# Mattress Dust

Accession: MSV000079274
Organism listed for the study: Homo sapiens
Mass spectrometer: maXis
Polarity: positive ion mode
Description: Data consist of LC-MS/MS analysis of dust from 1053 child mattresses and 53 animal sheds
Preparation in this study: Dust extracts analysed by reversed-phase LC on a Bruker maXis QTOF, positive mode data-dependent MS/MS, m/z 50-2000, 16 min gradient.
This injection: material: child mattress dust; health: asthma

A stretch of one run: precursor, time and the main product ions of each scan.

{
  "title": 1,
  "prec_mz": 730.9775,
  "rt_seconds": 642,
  "mz": [133.0858,144.0758,166.0901,175.0967,177.1113,188.1011,199.0973,210.1173,221.1390,333.1871,377.2122,421.2407,471.3269,730.9761],
  "int": [8,4,6,1,6,4,1,2,2,2,4,1,1,100]
}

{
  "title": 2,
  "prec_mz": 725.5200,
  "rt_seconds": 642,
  "mz": [117.0912,133.0854,144.0760,155.0986,166.0891,175.0966,177.1121,188.1009,221.1379,243.1503,333.1876,377.2136,421.2405,701.3857],
  "int": [14,100,38,11,26,10,75,15,28,9,25,22,20,10]
}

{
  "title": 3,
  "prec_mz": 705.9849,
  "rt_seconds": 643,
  "mz": [117.0918,133.0861,144.0765,166.0891,177.1121,188.1010,210.1149,221.1380,232.1300,254.1433,333.1902,377.2123,421.2411,701.3901],
  "int": [11,100,51,46,71,32,18,27,16,11,25,39,21,14]
}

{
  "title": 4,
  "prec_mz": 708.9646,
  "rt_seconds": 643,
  "mz": [133.0864,144.0762,155.0977,166.0891,177.1116,188.1014,210.1156,221.1382,232.1250,333.1873,377.2116,421.2369,701.3937,708.9643],
  "int": [6,7,1,4,6,4,2,2,1,2,3,3,2,100]
}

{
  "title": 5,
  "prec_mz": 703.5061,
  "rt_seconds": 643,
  "mz": [124.0799,133.0862,144.0761,155.0981,166.0898,177.1119,188.1030,210.1151,221.1373,232.1279,333.1840,377.2147,421.2436,513.3777],
  "int": [10,100,53,14,35,71,23,21,24,24,12,21,19,11]
}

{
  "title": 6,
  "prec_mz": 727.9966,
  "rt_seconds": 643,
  "mz": [133.0851,144.0771,166.0913,177.1106,188.1021,232.1255,331.1712,333.1870,336.2571,377.2202,419.2206,421.2364,686.4507,686.9402],
  "int": [82,42,100,92,43,24,26,37,26,37,23,26,28,23]
}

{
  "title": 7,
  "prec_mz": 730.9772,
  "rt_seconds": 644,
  "mz": [133.0866,144.0744,166.0889,177.1131,210.1127,221.1386,421.2333,686.4526,686.9563,728.4932,730.9761],
  "int": [14,7,8,16,4,5,4,7,6,5,100]
}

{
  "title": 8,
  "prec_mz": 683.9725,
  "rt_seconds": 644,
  "mz": [124.0803,133.0863,144.0761,155.0972,166.0896,177.1120,188.1028,210.1146,221.1376,333.1880,375.1996,377.2123,421.2386,657.3695],
  "int": [12,100,63,12,60,86,39,16,36,22,14,34,18,13]
}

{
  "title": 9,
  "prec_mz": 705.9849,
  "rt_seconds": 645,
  "mz": [133.0855,144.0767,166.0896,177.1119,188.1023,210.1139,221.1351,232.1252,265.1635,333.1863,377.2148,419.2192,421.2373,701.3869],
  "int": [72,94,51,100,67,28,24,31,23,49,37,20,22,22]
}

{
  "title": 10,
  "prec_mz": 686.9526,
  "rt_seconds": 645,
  "mz": [133.0859,144.0767,166.0900,177.1122,178.1147,188.1008,210.1145,221.1383,333.1898,377.2136,378.2171,421.2372,465.2677,686.9521],
  "int": [6,6,5,6,2,3,1,2,3,3,1,2,1,100]
}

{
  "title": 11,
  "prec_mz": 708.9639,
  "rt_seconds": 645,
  "mz": [133.0855,144.0757,166.0897,177.1114,188.1010,221.1447,232.1297,333.1851,377.2171,421.2426,483.3576,523.2690,551.2998,708.9651],
  "int": [9,7,6,6,5,2,2,3,3,3,2,2,2,100]
}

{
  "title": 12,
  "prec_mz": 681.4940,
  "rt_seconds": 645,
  "mz": [102.0670,117.0918,133.0859,144.0769,155.0975,166.0894,177.1125,188.1026,210.1164,221.1373,232.1289,333.1900,377.2149,421.2423],
  "int": [21,15,96,66,12,54,100,38,12,33,14,24,39,20]
}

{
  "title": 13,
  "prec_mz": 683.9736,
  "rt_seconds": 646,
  "mz": [133.0860,144.0760,166.0895,177.1110,178.1155,188.1029,210.1163,221.1381,333.1903,377.2135,378.2158,421.2426,485.3396,657.3603],
  "int": [100,61,46,62,11,29,13,23,26,32,11,20,11,12]
}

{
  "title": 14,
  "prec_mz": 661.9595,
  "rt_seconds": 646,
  "mz": [124.0816,133.0860,144.0768,166.0900,177.1126,188.1031,210.1147,221.1380,232.1287,333.1877,377.2139,421.2392,499.3641,657.3664],
  "int": [22,100,62,66,94,37,15,30,22,28,40,21,14,18]
}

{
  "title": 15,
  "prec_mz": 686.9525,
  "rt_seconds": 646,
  "mz": [133.0849,144.0778,166.0896,177.1120,188.1023,221.1378,232.1294,289.1597,333.1877,377.2135,421.2422,457.3049,683.9684,686.9525],
  "int": [5,6,6,6,3,2,2,2,3,4,3,2,1,100]
}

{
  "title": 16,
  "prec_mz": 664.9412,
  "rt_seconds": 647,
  "mz": [133.0859,144.0769,166.0898,177.1117,188.1049,210.1143,221.1384,333.1888,377.2152,399.2744,421.2390,457.3098,657.3725,664.9390],
  "int": [6,4,4,4,3,2,2,2,4,1,3,1,1,100]
}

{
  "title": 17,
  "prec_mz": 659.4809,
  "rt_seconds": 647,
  "mz": [117.0902,124.0809,133.0862,144.0770,146.0910,166.0892,177.1126,188.1024,210.1149,221.1381,333.1908,377.2139,421.2397,657.3644],
  "int": [16,16,100,64,14,53,82,33,14,27,21,31,13,17]
}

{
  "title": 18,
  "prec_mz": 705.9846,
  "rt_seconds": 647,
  "mz": [131.0683,133.0853,134.0882,144.0779,166.0906,177.1121,188.1009,221.1412,232.1291,377.2106,421.2402,664.4373,664.9375,665.4355],
  "int": [22,52,23,52,38,66,46,23,24,32,24,100,98,60]
}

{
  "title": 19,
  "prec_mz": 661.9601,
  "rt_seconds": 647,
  "mz": [133.0861,144.0768,166.0901,177.1123,188.1031,210.1151,221.1379,232.1281,265.1642,333.1878,377.2137,421.2423,485.3423,657.3695],
  "int": [100,59,42,69,28,16,26,10,13,23,32,21,13,17]
}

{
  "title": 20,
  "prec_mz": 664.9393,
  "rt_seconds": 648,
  "mz": [133.0855,144.0762,166.0887,177.1119,188.1022,210.1151,221.1382,232.1288,333.1880,377.2145,421.2420,499.3618,657.3637,664.9387],
  "int": [4,4,2,4,3,2,1,1,2,2,2,1,1,100]
}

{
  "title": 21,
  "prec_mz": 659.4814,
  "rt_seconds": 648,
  "mz": [102.0663,133.0863,144.0761,155.0991,166.0896,177.1120,188.1026,210.1167,221.1383,232.1275,333.1869,377.2142,421.2405,657.3661],
  "int": [11,100,59,12,32,60,22,15,28,12,21,30,20,11]
}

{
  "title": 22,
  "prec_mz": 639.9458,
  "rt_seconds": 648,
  "mz": [124.0807,133.0863,144.0766,166.0893,177.1134,188.1019,210.1146,221.1377,265.1653,333.1869,377.2127,419.2263,421.2411,613.3395],
  "int": [14,100,65,44,77,28,26,29,14,19,32,18,27,17]
}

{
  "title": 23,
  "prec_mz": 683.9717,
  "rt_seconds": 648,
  "mz": [102.0666,133.0857,144.0775,146.0921,166.0895,177.1130,210.1140,221.1380,333.1896,375.2039,377.2145,421.2409,642.4271,642.9232],
  "int": [25,100,76,32,65,85,34,33,42,25,33,27,91,35]
}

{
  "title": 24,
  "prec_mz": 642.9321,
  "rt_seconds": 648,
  "mz": [117.0911,133.0857,144.0772,166.0884,177.1119,188.1039,221.1386,232.1269,333.1892,377.2131,421.2390,485.3422,613.3358,642.9258],
  "int": [1,4,5,4,5,1,2,1,2,3,1,1,1,100]
}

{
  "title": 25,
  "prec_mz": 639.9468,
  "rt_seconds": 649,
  "mz": [102.0666,133.0863,144.0761,166.0887,177.1118,188.1025,210.1155,221.1375,333.1880,375.1973,377.2157,421.2383,457.3112,613.3396],
  "int": [11,100,48,28,68,18,13,19,25,12,22,20,10,15]
}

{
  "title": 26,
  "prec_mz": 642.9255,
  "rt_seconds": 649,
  "mz": [133.0853,144.0759,166.0887,177.1110,188.0997,210.1152,221.1384,333.1898,375.1966,377.2148,421.2401,513.3777,613.3393,642.9247],
  "int": [5,3,3,5,2,1,2,2,1,2,2,1,1,100]
}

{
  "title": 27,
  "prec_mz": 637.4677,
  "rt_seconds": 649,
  "mz": [124.0791,133.0859,144.0765,155.0985,166.0893,177.1117,188.1012,199.1219,210.1143,221.1376,333.1855,377.2129,419.2249,421.2394],
  "int": [12,100,58,11,32,90,24,11,25,31,22,27,12,17]
}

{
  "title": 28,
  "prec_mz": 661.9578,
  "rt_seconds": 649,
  "mz": [133.0860,144.0762,166.0892,177.1116,188.0997,199.1269,210.1142,221.1406,289.1634,333.1884,377.2116,419.2357,421.2368,620.4046],
  "int": [87,81,67,100,35,20,24,47,21,43,46,23,34,21]
}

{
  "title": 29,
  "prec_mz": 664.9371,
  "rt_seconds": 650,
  "mz": [133.0847,144.0747,177.1118,210.1177,265.1625,289.1721,333.1840,419.2179,421.2433,457.3045,613.3511,620.4161,620.9026,664.9384],
  "int": [8,8,8,2,2,2,4,3,6,2,3,3,2,100]
}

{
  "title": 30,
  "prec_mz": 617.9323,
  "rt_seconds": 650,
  "mz": [102.0673,133.0858,144.0759,166.0892,177.1116,178.1157,188.1017,221.1368,333.1881,377.2139,419.2240,421.2390,613.3422,615.4392],
  "int": [13,100,50,44,80,16,39,25,18,23,14,18,22,15]
}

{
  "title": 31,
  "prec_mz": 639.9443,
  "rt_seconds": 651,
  "mz": [133.0849,144.0759,166.0892,175.0936,177.1110,188.1019,210.1153,221.1370,289.1607,333.1876,375.1998,377.2152,421.2383,471.3185],
  "int": [95,93,44,16,100,63,29,42,18,34,17,37,40,16]
}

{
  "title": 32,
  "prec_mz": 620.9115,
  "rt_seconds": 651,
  "mz": [133.0857,144.0758,166.0893,177.1111,188.1016,221.1358,333.1871,334.1912,377.2140,378.2142,421.2422,499.3598,613.3389,620.9109],
  "int": [6,3,4,4,2,2,2,1,3,1,2,1,1,100]
}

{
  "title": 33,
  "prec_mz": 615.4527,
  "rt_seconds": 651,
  "mz": [133.0859,144.0756,155.0992,166.0892,177.1116,188.1023,221.1373,265.1604,333.1870,377.2129,419.2230,421.2388,569.3096,613.3344],
  "int": [100,74,19,48,96,32,37,16,32,26,16,28,15,21]
}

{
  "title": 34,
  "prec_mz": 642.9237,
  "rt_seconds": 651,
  "mz": [133.0857,144.0751,166.0885,177.1106,188.1045,221.1379,254.1416,333.1902,375.2024,377.2116,421.2362,485.3381,613.3468,642.9233],
  "int": [7,6,5,8,5,2,2,3,3,6,3,2,3,100]
}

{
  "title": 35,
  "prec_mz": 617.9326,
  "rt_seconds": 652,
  "mz": [133.0858,144.0769,166.0891,177.1116,188.1024,210.1158,221.1385,265.1643,333.1883,375.1974,377.2148,378.2119,421.2419,613.3417],
  "int": [100,69,38,76,30,17,37,13,45,15,32,12,28,31]
}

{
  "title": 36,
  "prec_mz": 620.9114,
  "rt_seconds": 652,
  "mz": [133.0845,144.0757,166.0890,177.1113,178.1147,188.1027,221.1384,289.1588,333.1862,377.2108,421.2401,463.2435,613.3370,620.9124],
  "int": [3,6,6,4,1,2,2,2,3,3,2,2,2,100]
}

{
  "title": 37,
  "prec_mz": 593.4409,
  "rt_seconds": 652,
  "mz": [102.0669,133.0855,144.0765,155.0981,166.0886,177.1120,188.1010,210.1148,221.1377,333.1858,377.2134,419.2250,421.2398,569.3134],
  "int": [18,100,73,16,40,97,28,16,28,26,31,11,22,16]
}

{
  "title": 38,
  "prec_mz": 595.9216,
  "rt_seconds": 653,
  "mz": [133.0863,144.0760,155.0994,166.0897,177.1118,188.1018,221.1371,289.1602,333.1892,377.2146,419.2267,421.2411,471.3244,569.3152],
  "int": [100,71,14,47,72,27,33,14,32,45,15,20,13,16]
}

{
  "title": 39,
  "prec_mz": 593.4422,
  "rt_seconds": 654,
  "mz": [102.0668,133.0860,144.0768,155.0989,166.0889,177.1122,188.1031,221.1374,289.1613,333.1897,377.2128,419.2223,421.2371,569.3149],
  "int": [21,100,52,14,26,80,16,28,12,19,25,12,23,13]
}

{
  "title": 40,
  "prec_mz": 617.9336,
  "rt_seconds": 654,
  "mz": [133.0865,144.0766,166.0863,177.1118,178.1160,188.1027,221.1375,331.1710,333.1824,377.2183,421.2413,567.3038,576.8904,613.3421],
  "int": [100,97,50,54,25,33,34,22,33,32,35,25,23,33]
}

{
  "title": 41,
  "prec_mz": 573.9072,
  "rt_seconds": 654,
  "mz": [102.0674,133.0862,144.0766,155.0977,166.0890,177.1119,188.1022,221.1382,289.1656,333.1861,377.2155,421.2408,569.3143,571.4167],
  "int": [20,100,76,15,66,89,25,17,15,27,49,18,24,16]
}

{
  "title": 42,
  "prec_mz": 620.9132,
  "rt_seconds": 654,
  "mz": [133.0862,144.0779,166.0910,177.1113,333.1930,377.2173,421.2388,620.9119],
  "int": [7,8,6,16,5,6,7,100]
}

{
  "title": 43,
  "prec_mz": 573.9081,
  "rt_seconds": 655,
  "mz": [117.0896,133.0859,144.0760,166.0897,177.1116,188.1015,210.1187,221.1375,333.1888,377.2135,421.2429,507.2786,525.2861,569.3176],
  "int": [12,100,51,58,76,30,12,30,31,37,38,13,17,26]
}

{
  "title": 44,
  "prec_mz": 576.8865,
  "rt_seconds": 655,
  "mz": [133.0855,144.0765,166.0894,177.1126,188.1034,221.1386,333.1863,375.2006,377.2152,378.2197,421.2359,569.3096,570.3204,576.8860],
  "int": [8,5,4,5,3,2,3,2,5,2,3,2,2,100]
}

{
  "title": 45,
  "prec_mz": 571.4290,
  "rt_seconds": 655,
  "mz": [102.0674,133.0858,134.0910,144.0768,155.0978,166.0891,177.1114,178.1146,188.1015,221.1373,333.1893,377.2148,421.2419,569.3131],
  "int": [22,100,17,61,15,41,91,16,30,25,27,37,26,29]
}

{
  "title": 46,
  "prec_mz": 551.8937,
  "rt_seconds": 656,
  "mz": [133.0862,134.0912,144.0763,166.0892,177.1107,188.1031,221.1387,289.1622,333.1885,377.2162,378.2141,419.2193,421.2454,525.2886],
  "int": [100,16,85,45,67,35,25,19,31,44,16,15,30,29]
}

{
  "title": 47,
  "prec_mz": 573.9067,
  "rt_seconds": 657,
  "mz": [133.0856,144.0765,155.0987,166.0899,177.1109,188.1031,210.1180,221.1389,333.1867,377.2158,378.2193,421.2396,525.2847,569.3126],
  "int": [100,76,22,33,80,30,27,27,42,73,23,44,24,45]
}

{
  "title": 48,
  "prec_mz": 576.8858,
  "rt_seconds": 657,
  "mz": [133.0869,144.0772,166.0890,177.1126,188.1024,221.1366,333.1960,377.2179,421.2399,422.2377,463.2400,485.3405,569.3096,576.8843],
  "int": [6,4,4,5,3,2,2,4,2,2,2,2,2,100]
}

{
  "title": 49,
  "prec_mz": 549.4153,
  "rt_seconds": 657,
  "mz": [102.0659,133.0857,144.0764,166.0888,177.1118,188.1018,210.1170,221.1384,287.1444,333.1898,375.2026,377.2155,421.2423,525.2891],
  "int": [18,100,55,47,80,19,12,24,12,22,16,41,24,32]
}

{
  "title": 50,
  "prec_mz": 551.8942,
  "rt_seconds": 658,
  "mz": [133.0859,144.0780,166.0894,177.1127,188.1014,221.1388,333.1874,377.2134,419.2255,421.2411,422.2488,463.2527,525.2905,529.3736],
  "int": [100,53,41,84,27,28,30,39,17,35,16,15,19,14]
}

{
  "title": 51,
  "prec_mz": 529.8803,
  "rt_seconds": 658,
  "mz": [133.0867,144.0770,155.1004,166.0880,177.1123,188.1062,221.1369,333.1877,377.2126,421.2377,463.2563,525.2869,526.2852,527.3937],
  "int": [86,92,24,42,100,18,42,30,55,21,21,49,27,19]
}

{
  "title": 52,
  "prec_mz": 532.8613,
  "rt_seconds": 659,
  "mz": [102.0654,133.0851,144.0765,166.0914,177.1110,221.1365,333.1897,377.2120,378.2174,421.2427,422.2437,481.2634,499.3605,532.8592],
  "int": [2,9,10,4,5,4,4,4,3,4,3,4,2,100]
}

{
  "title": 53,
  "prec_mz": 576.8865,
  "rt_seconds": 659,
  "mz": [144.0744,177.1083,576.8873],
  "int": [15,18,100]
}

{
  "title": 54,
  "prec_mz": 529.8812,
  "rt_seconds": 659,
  "mz": [133.0861,144.0766,166.0887,177.1121,188.1017,221.1352,289.1618,333.1861,377.2184,421.2396,481.2588,485.3433,525.2902,526.2899],
  "int": [100,87,20,85,23,17,17,20,37,20,23,22,46,24]
}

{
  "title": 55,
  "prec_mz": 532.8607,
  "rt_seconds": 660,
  "mz": [133.0860,144.0772,166.0885,177.1123,221.1404,333.1853,377.2113,421.2392,422.2396,481.2690,485.3459,525.2889,526.2852,532.8589],
  "int": [9,8,4,5,4,6,5,3,3,4,6,7,3,100]
}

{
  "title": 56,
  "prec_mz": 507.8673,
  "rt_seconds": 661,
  "mz": [131.0707,133.0862,144.0771,166.0888,177.1120,221.1399,333.1896,377.2152,419.2260,437.2421,481.2610,485.3426,499.3529,501.3385],
  "int": [21,100,91,35,84,45,60,52,21,28,62,21,20,21]
}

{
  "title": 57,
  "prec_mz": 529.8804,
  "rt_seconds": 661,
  "mz": [133.0856,144.0768,166.0915,177.1142,188.1020,221.1374,333.1836,377.2122,421.2438,463.2520,525.2844],
  "int": [100,72,55,55,26,59,31,54,35,37,35]
}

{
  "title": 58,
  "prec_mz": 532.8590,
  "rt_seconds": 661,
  "mz": [133.0844,144.0805,166.0866,177.1126,525.2903,532.8593],
  "int": [8,9,7,8,9,100]
}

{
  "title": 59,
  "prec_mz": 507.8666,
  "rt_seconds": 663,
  "mz": [133.0854,144.0752,166.0895,177.1131,188.1076,221.1409,333.1870,377.2130,427.2974,437.2313,469.3322,471.3324,481.2619],
  "int": [100,80,34,82,22,39,24,64,22,26,27,24,61]
}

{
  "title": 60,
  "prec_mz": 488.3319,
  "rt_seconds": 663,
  "mz": [133.0832,144.0779,177.1158,437.2350,481.2608,488.3301],
  "int": [7,5,10,6,9,100]
}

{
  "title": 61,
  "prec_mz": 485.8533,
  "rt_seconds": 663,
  "mz": [133.0834,144.0761,177.1127,221.1413,377.2115,481.2690],
  "int": [57,69,100,56,62,94]
}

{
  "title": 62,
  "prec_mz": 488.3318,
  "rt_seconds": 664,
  "mz": [133.0894,177.1100,221.1344,488.3299],
  "int": [9,9,6,100]
}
